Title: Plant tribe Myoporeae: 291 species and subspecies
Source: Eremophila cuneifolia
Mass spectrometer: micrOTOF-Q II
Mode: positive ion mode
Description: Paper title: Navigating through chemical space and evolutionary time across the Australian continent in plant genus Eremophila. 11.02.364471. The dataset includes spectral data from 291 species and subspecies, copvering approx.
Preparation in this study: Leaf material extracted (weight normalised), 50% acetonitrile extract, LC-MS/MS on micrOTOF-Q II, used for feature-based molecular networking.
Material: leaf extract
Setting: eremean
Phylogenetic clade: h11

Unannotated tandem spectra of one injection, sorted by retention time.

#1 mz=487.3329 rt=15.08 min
mz	105.070	123.120	127.113	131.086	133.100	134.106	143.085	145.101	151.115	171.120	199.144	255.210	273.222	301.215
RelativeIntensity	137	93	85	162	999	133	203	280	180	130	147	200	343	108

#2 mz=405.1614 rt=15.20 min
mz	105.077	121.118	267.051	295.094	296.093	353.842	372.161	381.169	387.158	388.171	389.174	405.167
RelativeIntensity	42	57	65	336	83	42	51	44	999	225	78	782

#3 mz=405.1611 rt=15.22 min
mz	241.198	267.069	270.038	281.059	295.095	296.100	297.104	372.129	387.160	388.164	389.163	405.165
RelativeIntensity	30	50	41	28	380	67	55	29	944	274	45	999

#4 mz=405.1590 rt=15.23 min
mz	121.102	255.076	267.070	289.030	295.096	296.097	301.216	347.166	371.122	387.161	388.170	389.153
RelativeIntensity	28	21	36	21	333	66	22	26	31	999	270	50

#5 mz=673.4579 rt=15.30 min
mz	145.101	255.213	273.221	283.207	301.216	302.211	319.228	619.416	637.440	638.433	655.455	656.463	657.468	673.460
RelativeIntensity	142	170	250	131	451	118	131	91	307	192	999	328	209	668

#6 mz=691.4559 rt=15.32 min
mz	185.133	191.099	255.211	273.219	274.229	299.195	301.217	302.212	319.226	319.275	320.228	619.495	637.463	638.465
RelativeIntensity	69	69	173	474	70	85	999	264	358	171	238	117	182	106

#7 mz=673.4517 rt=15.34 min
mz	131.081	255.211	273.219	299.200	301.211	302.224	319.219	635.431	636.410	637.466	638.467	655.459	656.447	657.472
RelativeIntensity	135	217	214	116	407	177	153	107	112	175	135	999	492	130

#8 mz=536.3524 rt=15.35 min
mz	107.086	133.101	151.110	152.118	167.105	185.110	201.162	271.207	273.218	289.229	301.211	315.192	316.203	351.212
RelativeIntensity	217	249	999	91	136	103	108	103	87	100	88	294	76	91

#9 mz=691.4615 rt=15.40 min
mz	127.113	143.078	145.103	255.209	273.222	274.219	301.216	301.362	302.218	303.221	319.224	320.237	637.426	638.461
RelativeIntensity	41	50	48	188	374	77	999	43	269	60	627	66	58	57

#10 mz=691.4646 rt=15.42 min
mz	127.111	145.099	255.209	273.222	274.227	299.199	301.216	302.220	315.198	319.227	320.234	320.302	637.445	638.456
RelativeIntensity	69	107	194	424	134	53	999	212	60	676	200	53	109	50

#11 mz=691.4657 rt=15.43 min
mz	145.100	171.123	199.151	255.211	273.222	274.225	299.198	301.214	302.218	319.227	320.230	337.238	637.446	638.428
RelativeIntensity	74	47	56	145	429	94	51	999	255	527	209	68	124	61

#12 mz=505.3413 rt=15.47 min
mz	59.048	95.084	105.070	133.103	134.109	149.066	149.096	167.108	172.140	187.150	255.209	273.223	301.223	302.224
RelativeIntensity	114	78	213	999	102	52	58	66	66	99	71	108	233	58

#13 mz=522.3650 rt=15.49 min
mz	105.069	107.086	109.100	127.114	133.101	134.103	145.100	151.112	152.114	255.212	273.217	301.215	302.219	319.228
RelativeIntensity	119	108	335	111	902	162	137	999	134	173	473	590	185	201

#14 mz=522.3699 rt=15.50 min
mz	105.070	107.084	109.102	131.086	133.102	145.104	151.112	152.111	199.154	255.216	273.221	301.215	302.217	319.225
RelativeIntensity	92	216	327	88	999	107	737	160	85	149	479	343	132	78

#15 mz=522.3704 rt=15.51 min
mz	107.088	109.101	127.114	131.085	133.102	134.105	145.099	151.112	152.118	255.215	273.219	301.217	302.221	319.223
RelativeIntensity	132	239	78	80	999	68	87	778	70	154	311	352	66	136

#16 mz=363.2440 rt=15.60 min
mz	81.069	95.085	105.070	109.100	123.115	133.101	135.044	145.102	149.060	191.106	193.123	201.165	257.225	285.223
RelativeIntensity	218	207	272	276	163	182	215	197	999	282	198	448	511	346

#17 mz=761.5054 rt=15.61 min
mz	149.060	163.076	191.106	233.154	247.170	257.226	258.231	285.221	286.225	303.231	304.235	345.241	363.253	364.255
RelativeIntensity	173	54	70	68	114	305	56	678	158	999	217	106	399	96

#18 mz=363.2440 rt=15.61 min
mz	69.070	95.087	105.071	109.102	123.115	135.045	145.102	149.060	177.090	191.108	201.165	229.159	257.225	285.220
RelativeIntensity	215	199	379	361	183	199	214	999	178	299	556	182	603	330

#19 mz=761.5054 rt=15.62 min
mz	149.060	163.075	191.108	233.154	247.168	257.226	258.229	285.220	286.224	303.232	304.235	345.242	363.252	364.256
RelativeIntensity	159	65	61	65	104	294	68	745	143	999	189	97	362	92

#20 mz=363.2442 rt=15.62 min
mz	69.070	81.069	91.055	95.085	105.070	109.102	135.044	145.100	149.060	161.132	191.108	201.164	257.226	285.221
RelativeIntensity	255	227	188	293	358	236	252	221	999	175	188	568	677	373

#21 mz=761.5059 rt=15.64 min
mz	149.059	163.075	191.107	219.137	233.153	247.170	257.226	285.221	286.224	303.231	304.235	345.241	363.252	364.256
RelativeIntensity	173	62	67	68	61	113	291	700	152	999	194	101	387	93

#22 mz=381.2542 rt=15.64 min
mz	95.085	105.070	135.045	145.101	149.060	163.076	177.090	191.107	201.163	219.136	257.227	267.205	285.222	303.228
RelativeIntensity	223	278	169	328	999	301	356	280	503	169	715	155	321	226

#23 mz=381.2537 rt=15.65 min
mz	81.071	95.087	105.070	109.100	145.103	149.060	163.072	187.148	191.106	201.164	257.227	258.222	285.219	303.238
RelativeIntensity	253	208	480	262	230	999	315	205	272	450	729	215	460	228

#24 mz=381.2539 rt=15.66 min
mz	91.056	95.087	105.071	109.100	135.044	145.099	149.062	163.072	191.104	193.124	201.165	257.226	258.227	285.223
RelativeIntensity	181	143	185	229	197	327	999	247	225	180	363	740	148	460

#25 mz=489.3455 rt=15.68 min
mz	93.071	105.072	107.085	109.105	127.120	133.102	135.116	136.121	145.100	151.109	255.205	273.228	289.217	301.209
RelativeIntensity	55	64	61	49	35	272	999	77	52	122	68	58	53	46

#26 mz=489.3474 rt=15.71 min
mz	93.067	107.086	109.104	110.078	123.115	131.085	133.100	134.100	135.116	136.121	145.102	151.111	255.206	489.346
RelativeIntensity	67	60	57	32	30	60	81	46	999	119	44	111	35	52

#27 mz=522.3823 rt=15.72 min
mz	105.069	107.086	109.100	123.115	131.086	133.103	134.103	143.086	151.112	152.121	255.211	273.219	301.216	319.229
RelativeIntensity	120	125	362	117	130	999	168	94	730	94	191	301	486	113

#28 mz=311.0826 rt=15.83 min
mz	187.205	253.055	269.077	271.062	271.116	272.056	283.110
RelativeIntensity	93	114	176	999	201	148	93

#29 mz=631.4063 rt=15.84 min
mz	145.124	171.121	187.148	255.210	256.222	259.174	260.173	273.220	274.231	301.214	302.224	319.223	320.231	337.233
RelativeIntensity	77	68	82	139	76	88	68	706	204	999	155	519	209	90

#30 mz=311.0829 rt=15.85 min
mz	105.032	122.092	123.008	226.051	254.060	255.068	257.224	269.079	270.081	271.060	272.072	273.061
RelativeIntensity	72	51	77	47	50	56	55	254	64	999	218	43

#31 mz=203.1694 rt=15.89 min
mz	67.056	69.072	79.053	81.070	91.054	93.072	95.087	105.069	107.086	109.101	119.085	133.102	147.117	161.132
RelativeIntensity	183	151	226	224	427	155	304	999	243	153	630	376	657	237

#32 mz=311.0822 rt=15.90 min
mz	115.085	121.115	225.037	253.049	254.059	255.063	265.082	266.132	269.080	270.082	271.061	272.064	273.054	288.838
RelativeIntensity	22	23	26	50	57	42	33	22	240	68	999	180	30	22

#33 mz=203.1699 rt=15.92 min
mz	67.054	69.069	79.055	81.070	91.055	93.069	95.085	105.070	107.085	109.101	119.086	133.101	147.117	161.133
RelativeIntensity	220	136	167	274	434	200	241	999	192	164	531	341	552	162

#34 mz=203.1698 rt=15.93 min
mz	67.054	69.070	79.054	81.070	91.055	93.071	95.086	105.070	107.086	109.102	119.086	133.101	147.117	161.132
RelativeIntensity	181	129	172	266	454	212	278	999	165	156	468	436	708	164

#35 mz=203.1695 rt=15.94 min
mz	67.055	79.053	81.070	91.054	93.070	95.086	105.070	107.085	109.102	119.085	121.102	133.102	147.117	161.133
RelativeIntensity	205	180	242	421	225	250	999	165	151	538	122	407	530	142

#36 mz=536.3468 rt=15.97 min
mz	107.086	111.083	133.105	151.111	152.113	215.147	271.206	287.203	289.219	289.272	315.200	316.197	333.215	351.201
RelativeIntensity	248	122	151	999	69	65	87	86	99	65	211	64	114	100

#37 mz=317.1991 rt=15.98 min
mz	69.068	81.071	83.048	95.085	105.070	107.084	131.083	133.101	143.088	145.102	157.098	187.147	233.154	271.209
RelativeIntensity	202	240	999	297	628	181	248	180	193	257	200	582	202	238

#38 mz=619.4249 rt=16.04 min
mz	131.087	145.102	227.142	245.157	255.207	256.214	273.220	283.202	284.210	301.213	302.220	601.425	602.425	619.422
RelativeIntensity	116	182	127	224	645	176	321	941	159	604	121	999	366	151

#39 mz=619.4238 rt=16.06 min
mz	105.070	145.107	231.141	245.152	255.206	256.217	273.220	283.205	284.209	301.217	583.407	601.423	602.433	619.431
RelativeIntensity	153	180	153	489	743	193	387	999	229	567	249	976	702	220

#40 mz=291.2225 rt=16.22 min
mz	71.048	81.070	93.070	95.084	105.071	107.084	109.101	119.086	121.100	127.111	135.114	145.102	147.117	187.146
RelativeIntensity	458	375	590	360	367	322	249	331	305	358	288	406	999	796

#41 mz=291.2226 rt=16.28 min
mz	71.050	81.070	93.070	95.087	105.069	107.086	119.084	121.100	131.085	133.102	135.116	145.101	147.117	187.149
RelativeIntensity	605	570	371	409	636	653	396	419	354	356	423	639	945	999

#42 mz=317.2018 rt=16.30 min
mz	69.068	105.071	131.084	145.099	173.059	187.078	187.151	188.083	199.146	201.090	205.084	299.199	299.247	300.198
RelativeIntensity	89	230	144	223	217	999	106	172	108	152	287	581	144	105

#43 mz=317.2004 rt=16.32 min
mz	105.069	131.088	133.101	145.104	161.096	173.061	187.076	187.141	188.079	199.143	201.088	205.085	206.087	299.200
RelativeIntensity	85	73	66	73	65	188	999	79	138	67	87	199	70	383

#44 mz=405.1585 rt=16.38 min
mz	105.043	109.100	133.101	151.107	281.076	295.097	296.103	345.117	347.110	385.145	387.158	388.159
RelativeIntensity	104	83	127	78	92	999	262	210	80	84	844	343

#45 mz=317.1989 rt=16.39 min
mz	105.068	133.110	143.087	145.100	173.061	187.075	188.079	189.096	201.090	205.085	205.129	299.199	299.254	300.207
RelativeIntensity	99	91	92	99	194	999	197	115	100	166	76	411	76	89

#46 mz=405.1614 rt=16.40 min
mz	180.110	199.159	231.156	241.121	267.059	274.195	281.087	295.097	296.105	323.287	387.159	388.166	388.238
RelativeIntensity	51	54	62	58	86	68	67	999	198	50	473	136	78

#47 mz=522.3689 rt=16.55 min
mz	111.079	131.084	133.100	145.103	151.109	187.148	199.150	255.212	256.212	273.221	274.221	301.217	302.213	319.224
RelativeIntensity	191	207	338	200	157	86	101	498	92	999	303	658	131	258

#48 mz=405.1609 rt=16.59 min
mz	255.060	267.064	268.066	281.067	288.068	305.090	306.101	345.109	345.165	347.124	348.132	387.160	388.155
RelativeIntensity	198	448	73	78	64	203	68	324	136	402	201	999	317

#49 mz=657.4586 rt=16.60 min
mz	127.114	145.103	255.208	257.228	273.223	285.221	301.215	302.224	303.236	603.438	603.482	621.451	622.458	639.455
RelativeIntensity	130	130	217	143	374	214	424	143	178	200	156	999	322	276

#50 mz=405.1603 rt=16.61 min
mz	183.132	207.103	255.067	262.181	267.061	276.165	283.206	305.072	345.118	347.130	348.131	387.161	388.156
RelativeIntensity	102	76	189	73	480	85	85	190	223	319	85	999	305

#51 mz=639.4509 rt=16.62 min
mz	131.085	145.102	149.057	255.213	257.226	273.223	274.218	285.223	301.213	303.233	603.436	604.464	621.451	622.453
RelativeIntensity	92	173	137	224	143	372	101	135	321	178	178	130	999	452

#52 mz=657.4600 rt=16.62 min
mz	145.101	149.059	255.209	257.229	273.220	285.219	301.216	303.232	603.439	604.442	621.451	622.452	639.470	640.469
RelativeIntensity	88	120	207	94	287	198	389	153	290	110	999	394	239	131

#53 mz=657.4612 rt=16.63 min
mz	149.060	255.210	257.228	273.223	285.225	301.215	303.233	603.441	604.438	621.447	622.450	623.458	639.463	640.464
RelativeIntensity	104	220	113	372	148	460	230	297	144	999	478	106	234	146

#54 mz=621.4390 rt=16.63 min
mz	71.054	127.108	131.089	149.058	191.100	255.214	257.246	271.072	273.219	301.214	303.229	317.056	603.433	604.444
RelativeIntensity	434	409	720	610	506	778	778	460	448	999	506	409	733	467

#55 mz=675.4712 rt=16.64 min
mz	127.111	255.211	257.228	273.220	275.238	285.218	301.215	302.216	303.231	319.229	603.430	604.452	621.453	622.450
RelativeIntensity	97	131	138	267	98	122	365	108	218	107	219	95	999	499

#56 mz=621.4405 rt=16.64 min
mz	71.084	105.074	109.101	135.117	149.059	255.211	257.229	273.219	275.232	285.225	303.233	603.429	604.418	621.446
RelativeIntensity	73	90	83	72	78	164	109	158	65	181	90	152	73	999

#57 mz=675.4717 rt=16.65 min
mz	145.102	255.209	273.220	274.224	285.220	301.216	302.220	303.230	319.225	603.435	604.444	621.451	622.456	639.449
RelativeIntensity	84	153	327	92	140	338	84	245	136	208	79	999	508	85

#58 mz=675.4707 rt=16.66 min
mz	255.214	257.223	273.223	275.239	285.222	301.215	302.220	303.230	319.221	603.437	604.442	621.449	622.453	623.470
RelativeIntensity	144	144	318	86	115	367	101	197	168	223	113	999	548	90

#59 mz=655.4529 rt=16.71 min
mz	149.058	255.213	257.223	273.218	285.224	299.201	301.214	303.231	317.205	319.225	603.437	621.454	622.450	639.466
RelativeIntensity	86	196	134	333	121	189	408	163	82	112	246	999	279	335

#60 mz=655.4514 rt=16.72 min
mz	131.088	145.101	255.211	257.224	273.218	285.220	299.201	301.214	303.232	319.225	603.445	621.447	622.453	639.457
RelativeIntensity	85	120	154	147	479	135	192	419	151	107	245	999	359	234

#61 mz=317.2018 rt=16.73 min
mz	105.069	131.086	143.084	145.099	159.116	173.057	173.128	187.075	187.149	188.076	188.152	199.146	205.091	299.203
RelativeIntensity	371	171	252	288	130	240	181	999	162	191	158	197	198	301

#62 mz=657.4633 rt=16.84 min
mz	149.060	255.210	257.225	273.222	285.233	301.214	302.215	303.228	603.448	604.440	621.449	622.455	639.469	640.467
RelativeIntensity	158	227	141	325	113	530	129	219	255	120	999	487	570	268

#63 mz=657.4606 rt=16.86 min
mz	149.059	255.208	257.225	273.221	285.226	301.217	303.233	603.439	604.433	621.445	622.451	639.456	640.462	657.467
RelativeIntensity	228	272	165	378	186	488	244	419	167	999	788	406	225	345

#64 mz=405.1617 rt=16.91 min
mz	93.070	109.100	255.069	267.063	267.101	291.064	292.072	292.137	345.099	347.127	348.130	349.147	387.157	388.159
RelativeIntensity	29	34	118	52	31	89	64	31	28	999	246	30	80	40

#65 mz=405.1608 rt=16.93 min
mz	171.162	254.094	255.068	267.063	291.066	292.069	319.100	347.128	347.245	348.130	349.125	387.150
RelativeIntensity	20	21	48	33	57	83	42	999	39	234	38	57

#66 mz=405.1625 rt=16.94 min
mz	255.068	267.066	291.064	292.074	295.090	347.128	348.130	349.142	387.177	388.187	405.165
RelativeIntensity	34	34	102	37	27	999	284	42	24	29	93

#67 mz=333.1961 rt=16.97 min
mz	71.049	121.066	123.113	127.110	147.049	171.089	185.057	188.081	189.092	213.093	297.190	315.193	316.199	317.205
RelativeIntensity	112	52	63	160	60	55	121	111	49	86	77	999	328	72

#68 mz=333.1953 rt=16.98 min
mz	69.067	71.049	127.110	147.040	165.052	175.071	187.077	188.080	189.090	203.067	215.098	297.186	315.195	316.199
RelativeIntensity	58	62	192	71	50	44	52	64	43	39	38	68	999	244

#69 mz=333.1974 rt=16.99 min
mz	71.049	81.069	127.112	147.046	187.071	188.082	189.099	203.065	213.118	241.124	297.185	315.194	315.312	316.200
RelativeIntensity	81	46	182	57	66	77	53	41	34	54	60	999	31	235

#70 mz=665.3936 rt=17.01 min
mz	297.191	315.197	316.197	317.207	333.210
RelativeIntensity	24	999	234	27	111

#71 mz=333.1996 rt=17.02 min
mz	71.050	83.051	127.111	147.044	165.058	175.075	185.062	187.079	188.083	189.092	241.120	297.186	315.196	316.200
RelativeIntensity	50	38	224	75	28	33	56	73	58	36	41	39	999	264

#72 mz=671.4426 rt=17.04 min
mz	145.100	255.213	271.202	273.220	283.205	299.198	301.216	317.206	319.232	601.430	617.422	618.416	619.424	635.434
RelativeIntensity	146	235	175	535	175	437	459	217	138	240	999	678	235	250

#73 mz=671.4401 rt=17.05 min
mz	83.049	245.150	255.210	273.220	283.202	299.200	301.212	302.217	601.411	617.418	618.414	619.433	620.427	635.438
RelativeIntensity	103	99	185	487	224	344	345	190	244	999	476	274	103	121

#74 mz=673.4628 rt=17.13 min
mz	255.209	273.222	283.202	299.200	300.204	301.221	302.215	317.209	319.223	601.425	602.421	618.417	619.445	620.447
RelativeIntensity	487	892	329	508	160	999	207	196	406	555	230	186	350	174

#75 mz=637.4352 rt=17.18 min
mz	131.087	145.100	171.117	199.146	255.211	273.222	274.230	299.197	301.214	302.221	319.223	619.433	620.436	621.439
RelativeIntensity	230	226	173	258	404	655	169	201	569	154	117	999	449	116

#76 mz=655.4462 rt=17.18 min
mz	145.102	199.147	255.211	273.221	274.226	283.203	299.203	301.217	302.222	319.229	601.418	619.437	620.442	637.439
RelativeIntensity	198	222	535	999	176	180	192	669	231	158	167	934	433	362

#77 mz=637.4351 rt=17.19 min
mz	131.086	145.101	159.116	199.147	255.213	256.210	273.223	274.225	299.204	301.217	302.222	619.436	620.441	621.449
RelativeIntensity	242	246	85	136	487	133	718	262	102	471	155	999	576	131

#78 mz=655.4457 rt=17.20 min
mz	131.088	145.102	255.211	273.221	274.224	299.203	301.216	302.220	319.229	601.424	619.435	620.436	637.452	638.448
RelativeIntensity	105	146	482	738	164	134	562	167	123	157	999	534	235	130

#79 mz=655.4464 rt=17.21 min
mz	131.085	145.102	255.212	256.214	273.222	274.224	301.217	302.219	319.228	619.435	620.440	637.444	638.451	655.454
RelativeIntensity	129	222	498	119	766	175	701	145	126	999	473	291	177	487

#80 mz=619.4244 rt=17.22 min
mz	105.072	131.086	145.101	157.109	171.114	199.149	245.153	255.212	273.226	274.217	283.203	301.216	601.434	602.432
RelativeIntensity	277	388	404	301	408	260	332	999	654	253	338	604	609	349

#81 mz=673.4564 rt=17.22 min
mz	131.084	145.104	199.150	255.210	256.214	273.222	274.225	299.199	301.216	302.219	319.227	619.436	620.437	621.450
RelativeIntensity	83	85	72	307	81	617	146	116	614	140	196	999	504	92

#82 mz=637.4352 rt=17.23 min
mz	131.086	145.102	171.115	199.148	255.211	256.212	273.222	274.224	301.217	302.220	319.226	619.434	620.435	621.439
RelativeIntensity	166	170	74	114	356	91	579	149	424	95	73	999	443	77

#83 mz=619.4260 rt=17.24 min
mz	105.072	131.085	145.100	159.120	185.129	189.093	199.146	255.212	256.210	273.217	274.225	283.206	301.218	601.423
RelativeIntensity	257	686	304	245	201	191	273	615	191	999	364	428	869	328

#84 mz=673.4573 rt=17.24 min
mz	131.086	145.104	199.146	255.210	273.219	274.223	299.199	300.202	301.215	302.222	319.225	619.435	620.440	621.444
RelativeIntensity	78	93	69	321	640	137	142	57	566	121	210	999	440	89

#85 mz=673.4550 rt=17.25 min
mz	131.085	145.101	199.148	255.211	256.214	273.220	274.224	299.199	301.216	302.218	319.227	619.435	620.439	621.435
RelativeIntensity	84	64	64	326	67	579	185	100	606	143	167	999	520	95

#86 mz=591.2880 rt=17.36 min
mz	131.083	150.060	157.099	187.150	201.170	255.068	256.068	273.225	274.222	287.228	290.223	301.220	555.275	555.398
RelativeIntensity	43	42	42	42	35	999	173	166	47	40	47	49	48	37

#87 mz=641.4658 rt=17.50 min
mz	95.087	109.101	137.131	179.107	193.123	201.167	219.138	233.154	247.168	257.225	258.228	285.219	303.232	304.237
RelativeIntensity	126	163	113	460	261	180	274	162	377	999	210	374	894	246

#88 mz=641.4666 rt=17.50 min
mz	111.118	179.106	193.123	201.165	205.121	207.136	219.140	233.157	247.169	257.225	258.231	285.224	303.234	304.238
RelativeIntensity	121	409	391	125	216	150	170	131	291	999	165	409	884	193

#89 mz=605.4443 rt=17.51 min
mz	131.087	137.132	149.057	179.104	193.121	201.159	219.139	257.225	271.060	272.067	273.223	285.224	301.217	303.229
RelativeIntensity	39	42	41	136	53	47	63	253	999	96	62	92	56	153

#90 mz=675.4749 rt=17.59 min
mz	145.102	255.209	273.222	285.223	301.215	302.227	303.230	319.233	603.430	619.435	620.443	621.452	622.460	623.458
RelativeIntensity	124	160	456	187	439	150	154	109	210	103	114	999	542	132

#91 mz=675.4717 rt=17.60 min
mz	145.102	255.213	257.230	273.224	285.220	301.215	302.223	303.233	319.232	603.445	619.441	621.452	622.443	639.477
RelativeIntensity	125	218	178	314	198	631	129	209	178	194	133	999	585	125
